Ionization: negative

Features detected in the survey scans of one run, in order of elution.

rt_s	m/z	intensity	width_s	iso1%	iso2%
4	160.889	6.1e0	3	-	-
5	261.869	4.1e0	5	-	-
6	190.931	1.4e1	5	-	-
6	206.918	5.1e0	5	-	-
7	103.914	1.0e1	3	-	-
7	129.883	4.1e0	5	-	-
8	118.996	8.1e0	5	-	-
8	152.891	6.1e0	4	-	-
8	424.784	4.1e0	5	-	-
9	146.939	1.8e1	8	-	-
10	118.996	8.1e0	5	-	-
11	158.887	5.1e0	6	-	-
11	105.937	4.1e0	4	-	-
12	102.947	2.0e1	4	-	-
12	190.926	1.4e1	4	-	-
13	162.892	1.4e1	4	-	-
13	118.994	9.1e0	3	-	-
14	132.865	4.1e0	3	-	-
15	145.934	9.1e0	3	-	-
15	229.012	6.1e0	4	-	-
15	128.928	5.1e0	4	-	-
16	174.876	1.0e1	9	-	-
16	117.938	5.2e0	5	-	-
16	162.886	1.0e1	5	-	-
18	206.971	1.6e1	5	-	-
18	164.894	6.1e0	4	-	-
19	118.984	6.1e0	2	-	-
19	151.921	4.1e0	4	-	-
19	100.932	5.0e0	5	-	-
20	190.926	2.0e1	7	-	-
20	270.859	4.1e0	6	-	-
21	186.881	6.1e0	2	-	-
21	229.022	5.1e0	5	-	-
23	206.976	2.0e1	3	-	-
23	146.940	1.6e1	16	-	-
23	178.975	7.1e0	5	-	-
25	218.869	1.3e1	4	-	-
25	307.861	1.0e1	6	-	-
25	145.929	1.0e1	3	-	-
26	151.918	5.1e0	4	-	-
26	183.012	1.7e1	8	-	-
28	100.932	8.1e0	4	-	-
28	117.926	6.0e0	3	-	-
29	162.897	9.1e0	5	-	-
29	146.889	6.1e0	4	-	-
30	116.928	2.5e1	14	-	-
30	118.992	7.1e0	7	-	-
30	115.914	6.1e0	5	-	-
31	137.007	4.3e1	21	-	-
31	162.983	9.8e0	6	-	-
32	206.973	1.8e1	7	-	-
32	118.941	5.1e0	4	-	-
33	173.868	1.1e1	4	-	-
33	178.981	1.1e1	8	-	-
34	183.014	1.6e1	8	-	-
34	159.895	5.2e0	5	-	-
34	190.876	5.1e0	5	-	-
34	146.893	8.1e0	4	-	-
34	128.930	6.1e0	3	-	-
34	180.899	5.7e0	4	-	-
35	136.906	4.1e0	5	-	-
35	105.935	4.1e0	6	-	-
36	173.873	1.5e1	3	-	-
38	102.949	2.4e1	12	-	-
38	190.929	1.5e1	5	-	-
38	115.917	6.1e0	3	-	-
40	116.929	2.1e1	4	-	-
40	352.866	1.0e1	5	-	-
42	774.785	1.5e1	3	-	-
43	536.857	3.8e1	4	-	-
43	558.855	3.3e1	2	-	-
43	444.885	2.1e1	3	-	-
43	832.829	1.6e1	2	-	-
43	980.772	1.4e1	3	-	-
43	892.788	6.2e1	3	-	-
43	975.797	6.0e1	3	-	-
43	988.801	5.9e1	3	-	-
43	420.890	5.6e1	4	-	-
43	1005.764	5.3e1	3	-	-
43	1218.764	4.5e1	2	84	-
43	906.765	4.0e1	3	-	-
43	664.830	3.8e1	3	-	-
43	1009.756	3.2e1	2	-	-
43	427.926	3.2e1	5	-	-
43	843.845	3.0e1	4	-	-
43	958.825	2.9e1	3	-	-
43	1250.703	2.8e1	2	-	-
44	891.802	5.6e1	3	-	-
44	973.823	5.3e1	3	-	-
44	406.907	4.7e1	3	-	-
44	750.826	4.4e1	3	-	-
44	1020.753	3.9e1	3	81	-
44	175.962	2.5e1	3	-	-
44	1203.779	2.3e1	2	-	-
44	246.954	2.8e1	2	-	-
47	1206.488	4.3e1	3	-	-
47	868.636	6.3e1	4	-	-
48	1181.453	5.8e1	2	-	-
51	676.669	4.3e1	3	-	-
51	535.759	6.0e1	2	-	-
51	469.785	5.9e1	3	-	-
53	124.983	3.5e1	5	-	-
53	367.104	6.1e1	3	-	-
54	700.980	3.5e1	4	-	-
54	211.900	2.9e1	3	-	-
55	103.922	2.1e1	8	-	-
55	434.960	1.5e1	2	-	-
56	126.905	5.9e1	5	-	-
56	362.714	3.2e1	8	-	-
56	263.890	5.9e1	4	-	-
56	425.076	4.9e1	2	-	-
56	607.060	3.7e1	6	-	-
57	535.033	5.3e1	4	-	-
57	457.015	5.1e1	5	-	-
57	971.042	3.6e1	3	-	-
57	866.046	2.0e1	5	-	-
57	488.987	6.0e1	2	-	-
57	146.043	5.7e1	3	-	-
57	577.006	5.5e1	4	-	-
57	589.968	5.1e1	5	-	-
57	458.021	4.7e1	4	-	-
57	101.023	4.2e1	3	-	-
57	161.044	3.6e1	3	-	-
57	761.092	3.3e1	3	-	-
57	190.035	3.1e1	3	-	-
58	129.019	3.9e1	3	-	-
58	280.030	6.1e1	4	-	-
59	165.907	4.5e1	9	-	-
59	195.906	3.5e1	7	-	-
59	678.933	3.0e1	3	-	-
59	429.991	2.4e1	4	-	-
59	590.952	1.6e1	5	-	-
60	528.045	2.2e1	3	-	-
60	224.811	2.5e1	6	-	-
60	438.032	2.0e1	5	-	-
61	738.933	3.5e1	7	-	-
61	162.840	1.3e1	4	-	-
61	754.898	1.1e1	3	-	-
61	142.997	3.0e1	12	-	-
61	194.929	2.0e1	2	-	-
62	606.076	4.8e1	4	-	-
62	116.929	2.8e1	6	-	-
62	197.806	1.8e1	5	-	-
62	230.853	1.3e1	4	-	-
62	741.144	1.3e1	4	-	-
63	463.035	1.9e1	5	-	-
63	383.769	2.3e1	6	-	-
64	183.016	1.5e1	7	-	-
64	754.884	1.1e1	3	-	-
64	107.993	1.0e1	3	-	-
64	567.048	2.3e1	7	-	-
64	128.035	8.1e0	3	-	-
64	111.007	8.1e0	3	-	-
64	145.013	7.1e0	5	-	-
65	540.061	1.9e1	3	-	-
65	168.891	1.9e1	5	-	-
66	566.040	6.3e1	6	-	-
66	132.868	2.0e1	3	-	-
66	134.871	1.6e1	8	-	-
66	535.029	2.5e1	4	-	-
66	209.061	2.5e1	4	-	-
66	322.864	1.5e1	4	-	-
67	112.985	1.4e1	11	-	-
67	265.885	9.1e0	2	-	-
67	436.045	4.4e1	4	-	-
67	601.132	2.6e1	4	-	-
68	113.027	5.1e0	3	-	-
68	101.024	6.1e0	3	-	-
70	436.035	3.1e1	5	-	-
70	137.005	3.6e1	6	-	-
70	183.020	1.8e1	2	-	-
70	119.036	6.1e0	3	-	-
71	286.809	1.9e1	5	-	-
71	146.040	8.0e0	6	-	-
71	323.034	2.8e1	7	-	-
71	248.840	1.1e1	2	-	-
72	523.960	5.2e1	16	-	-
72	247.849	3.0e1	6	-	-
72	259.015	1.9e1	3	-	-
72	488.976	1.2e1	5	-	-
72	417.968	6.1e0	4	-	-
73	186.859	6.9e0	4	-	-
73	576.860	1.1e1	4	-	-
74	142.994	2.5e1	3	-	-
74	167.891	1.6e1	3	-	-
74	103.922	1.2e1	7	-	-
74	281.082	1.0e1	2	-	-
74	473.159	9.7e0	4	-	-
74	179.059	6.4e0	4	-	-
74	128.037	6.1e0	5	-	-
75	391.034	3.6e1	5	-	-
75	102.948	6.1e0	8	-	-
75	452.034	2.4e1	3	-	-
75	132.874	7.1e0	5	-	-
75	207.917	5.1e0	4	-	-
76	151.887	9.1e0	6	-	-
76	429.995	6.1e0	4	-	-
77	196.886	6.1e0	7	-	-
78	424.003	9.4e0	3	-	-
79	274.988	1.6e1	6	-	-
79	829.971	1.4e1	5	-	-
79	167.885	8.1e0	5	-	-
79	145.009	5.1e0	4	-	-
79	114.999	5.6e0	4	-	-
80	137.009	4.3e1	27	-	-
80	229.012	6.1e0	4	-	-
80	332.018	1.8e1	6	-	-
80	135.970	1.4e1	4	-	-
80	913.251	1.1e1	3	-	-
80	145.056	8.6e0	4	-	-
81	230.952	2.0e1	5	-	-
81	168.894	8.1e0	5	-	-
81	391.039	5.9e1	4	-	-
81	160.005	2.8e1	2	-	-
81	168.888	5.8e0	7	-	-
82	339.078	1.2e1	3	-	-
82	389.607	7.4e0	6	-	-
82	706.027	5.1e0	2	-	-
82	354.056	1.6e1	2	-	-
82	210.007	8.0e0	4	-	-
83	103.921	1.2e1	5	-	-
83	102.951	6.1e0	6	-	-
84	135.056	1.3e1	4	-	-
84	437.037	8.1e0	4	-	-
84	389.792	8.1e0	3	-	-
84	363.985	6.1e0	5	-	-
85	361.995	3.2e1	3	-	-
85	314.999	3.1e1	4	-	-
85	273.089	2.5e1	7	-	-
85	736.053	1.9e1	4	-	-
86	637.111	4.5e1	6	-	-
86	404.041	2.9e1	5	-	-
86	341.104	2.5e1	4	-	-
86	354.998	2.4e1	5	-	-
86	288.064	5.7e1	10	21	-
86	330.032	3.3e1	7	-	-
86	354.056	3.0e1	2	-	-
87	179.047	5.5e1	5	-	-
87	338.067	3.2e1	8	-	-
87	913.273	1.4e1	4	-	-
87	825.992	1.3e1	4	-	-
87	494.908	1.2e1	4	-	-
87	228.096	8.4e0	5	-	-
87	1162.045	8.1e0	3	-	-
87	160.007	4.5e1	9	-	-
87	183.017	1.4e1	2	-	-
87	555.937	1.4e1	4	-	-
87	1206.033	9.1e0	4	-	-
88	456.952	5.4e1	7	-	-
88	523.962	5.0e1	10	-	-
88	764.037	4.8e1	5	44	-
88	152.901	2.5e1	5	-	-
88	1780.267	1.6e1	4	-	-
88	345.917	1.6e1	4	-	-
88	719.066	4.9e1	5	-	-
88	458.961	3.0e1	4	-	-
88	1483.147	1.6e1	5	-	-
89	1025.122	3.9e1	4	-	-
89	1057.143	3.9e1	5	57	-
89	1140.085	1.7e1	5	-	-
89	1212.026	1.4e1	4	-	-
89	697.116	6.0e1	7	-	-
89	665.095	3.0e1	3	-	-
89	554.927	2.8e1	6	-	-
90	969.174	3.8e1	6	-	-
90	717.092	3.1e1	5	-	-
90	699.113	1.4e1	4	-	-
90	780.050	1.2e1	5	-	-
90	1122.121	1.0e1	4	-	-
90	750.036	5.7e1	8	64	-
90	819.031	4.9e1	5	-	-
90	1137.078	4.4e1	6	-	-
90	437.980	3.7e1	3	-	-
90	1481.153	2.4e1	5	-	-
90	1107.075	2.3e1	4	-	-
90	128.930	1.1e1	4	-	-
90	592.955	1.1e1	2	-	-
90	1258.178	8.1e0	6	-	-
91	1021.131	4.7e1	5	-	-
91	146.029	4.4e1	5	-	-
91	927.966	2.6e1	7	-	-
91	1023.128	1.8e1	3	-	-
91	486.004	1.8e1	5	-	-
91	183.015	1.5e1	16	-	-
91	1242.002	1.2e1	5	-	-
91	1230.026	9.1e0	5	-	-
91	538.914	6.3e1	5	-	-
91	195.034	4.9e1	8	-	-
91	388.503	4.3e1	5	-	-
91	210.006	3.8e1	13	-	-
91	386.021	2.5e1	2	-	-
91	832.983	2.1e1	4	-	-
91	632.982	1.6e1	3	-	-
91	1226.077	1.6e1	4	-	-
91	1188.066	1.0e1	6	-	-
91	186.859	7.1e0	4	-	-
92	137.010	4.3e1	8	-	-
92	1192.064	3.7e1	4	-	-
92	803.017	3.2e1	9	-	-
92	183.860	1.3e1	4	-	-
92	867.941	1.9e1	5	-	-
92	191.998	1.7e1	7	-	-
92	241.001	1.4e1	4	-	-
92	346.912	1.1e1	3	-	-
93	168.893	1.3e1	2	-	-
93	826.994	1.1e1	5	-	-
93	773.960	1.0e1	4	-	-
93	161.986	3.0e1	7	-	-
93	1214.029	1.0e1	8	-	-
94	111.005	1.7e1	4	-	-
94	430.022	1.6e1	5	-	-
94	437.053	3.4e1	4	-	-
94	347.909	1.8e1	4	-	-
94	540.910	1.7e1	4	-	-
94	863.028	1.6e1	6	-	-
94	576.875	1.3e1	6	-	-
94	495.904	1.0e1	4	-	-
94	334.007	1.0e1	4	-	-
94	505.939	8.2e0	4	-	-
94	909.956	6.5e0	5	-	-
95	565.040	4.5e1	19	-	-
95	788.031	4.2e1	4	-	-
95	1161.019	1.6e1	4	-	-
95	837.977	1.5e1	4	-	-
95	553.023	1.2e1	4	-	-
96	757.006	3.7e1	6	-	-
96	440.954	3.4e1	7	-	-
96	1242.017	1.9e1	9	-	-
96	690.003	1.6e1	4	-	-
96	950.869	1.5e1	2	-	-
96	1226.054	1.4e1	4	-	-
96	399.999	1.1e1	6	-	-
96	797.984	2.0e1	4	-	-
96	301.001	1.5e1	4	-	-
96	393.044	1.4e1	8	-	-
96	407.007	1.2e1	7	-	-
97	146.028	4.7e1	3	-	-
97	789.021	2.9e1	6	-	-
97	828.017	2.3e1	8	-	-
97	260.014	1.8e1	9	-	-
97	163.059	1.1e1	3	-	-
97	819.037	3.4e1	5	-	-
97	756.025	3.2e1	6	-	-
97	128.032	3.2e1	5	-	-
97	523.970	2.4e1	5	-	-
97	458.956	2.3e1	6	-	-
97	179.883	1.1e1	5	-	-
97	227.976	6.7e0	5	-	-
98	347.903	1.2e1	5	-	-
98	345.911	5.5e1	8	-	-
98	161.984	3.7e1	13	-	-
98	1194.047	3.4e1	3	-	-
98	898.962	3.1e1	8	-	-
98	779.068	2.8e1	9	-	-
98	1162.017	2.4e1	9	-	-
98	192.002	2.0e1	5	-	-
98	482.898	9.2e0	3	-	-
99	771.021	6.3e1	5	50	-
99	1160.042	4.9e1	7	-	-
99	290.985	3.9e1	13	-	-
99	751.033	1.3e1	5	-	-
99	101.025	8.5e0	5	-	-
99	146.026	6.2e1	6	-	-
99	720.026	5.3e1	10	-	-
99	1175.101	1.3e1	5	-	-
99	513.947	1.0e1	5	-	-
100	195.032	5.3e1	11	-	-
100	116.927	2.1e1	26	-	-
100	457.993	1.5e1	7	-	-
100	909.963	1.1e1	3	-	-
100	1224.046	4.3e1	5	-	-
100	1193.036	4.2e1	7	-	-
100	927.966	3.2e1	5	-	-
100	1161.046	3.1e1	3	-	-
100	241.001	2.1e1	4	-	-
100	833.993	1.5e1	3	-	-
100	894.992	1.2e1	5	-	-
101	556.960	5.4e1	6	-	-
101	247.838	5.2e1	5	-	-
101	248.849	5.0e1	6	-	-
101	362.019	4.1e1	3	-	-
101	388.625	2.6e1	4	-	-
101	770.048	2.3e1	5	-	-
101	168.890	1.5e1	8	-	-
101	538.915	6.0e1	5	-	-
101	388.504	4.3e1	7	-	-
101	697.127	2.4e1	7	-	-
101	867.954	2.3e1	9	-	-
101	152.899	2.3e1	3	-	-
101	128.932	1.3e1	4	-	-
101	550.094	1.3e1	2	-	-
101	162.895	7.2e0	5	-	-
101	222.897	5.1e0	4	-	-
102	930.966	1.8e1	3	-	-
102	362.938	1.7e1	4	-	-
102	250.848	1.2e1	7	-	-
102	486.953	5.8e1	14	-	-
102	825.988	3.0e1	5	-	-
102	928.977	2.5e1	3	-	-
102	226.879	2.3e1	2	-	-
